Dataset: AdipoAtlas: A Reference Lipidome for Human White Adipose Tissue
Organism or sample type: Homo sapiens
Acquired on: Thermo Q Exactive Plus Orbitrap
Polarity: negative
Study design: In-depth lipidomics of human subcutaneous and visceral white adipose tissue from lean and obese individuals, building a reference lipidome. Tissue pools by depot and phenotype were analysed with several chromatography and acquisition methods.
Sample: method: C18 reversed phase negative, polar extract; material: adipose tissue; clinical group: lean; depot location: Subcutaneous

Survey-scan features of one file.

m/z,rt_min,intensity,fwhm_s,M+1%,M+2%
966.734,0.98,5.4e4,5,-,-
1089.771,0.98,5.0e4,3,-,-
196.023,0.98,4.9e4,6,-,-
292.938,0.98,4.8e4,6,-,-
350.868,0.98,4.8e4,3,-,-
497.334,0.98,4.6e4,12,-,-
244.980,0.98,4.5e4,7,-,-
144.854,0.98,4.5e4,11,-,-
248.003,0.98,4.4e4,5,-,-
155.035,0.98,4.2e4,13,-,-
390.880,0.98,3.5e4,2,-,-
207.087,0.99,4.0e5,10,-,-
226.995,0.99,3.4e5,11,-,-
251.113,0.99,3.2e5,10,-,-
850.817,0.99,3.0e5,10,36,31
339.165,0.99,2.3e5,6,-,-
176.993,0.99,2.2e5,7,-,-
928.834,0.99,1.9e5,11,-,-
134.958,0.99,1.4e5,6,-,-
383.192,0.99,1.3e5,9,-,-
211.018,0.99,1.3e5,6,-,-
787.845,0.99,1.3e5,7,70,-
231.048,0.99,1.2e5,8,-,-
319.101,0.99,1.2e5,9,-,-
224.951,0.99,1.1e5,6,-,-
758.865,0.99,1.1e5,8,-,-
363.127,0.99,1.1e5,6,-,-
103.976,0.99,1.1e5,5,-,-
536.883,0.99,1.1e5,7,-,-
1064.808,0.99,1.0e5,11,-,-
201.821,0.99,8.9e4,6,-,-
880.795,0.99,8.0e4,6,-,-
197.043,0.99,7.7e4,5,-,-
427.218,0.99,7.4e4,7,-,-
166.964,0.99,7.1e4,2,-,-
294.982,0.99,6.7e4,6,-,-
380.955,0.99,6.0e4,5,-,-
163.043,0.99,5.8e4,8,-,-
274.094,0.99,5.5e4,4,-,-
741.861,0.99,5.4e4,5,-,-
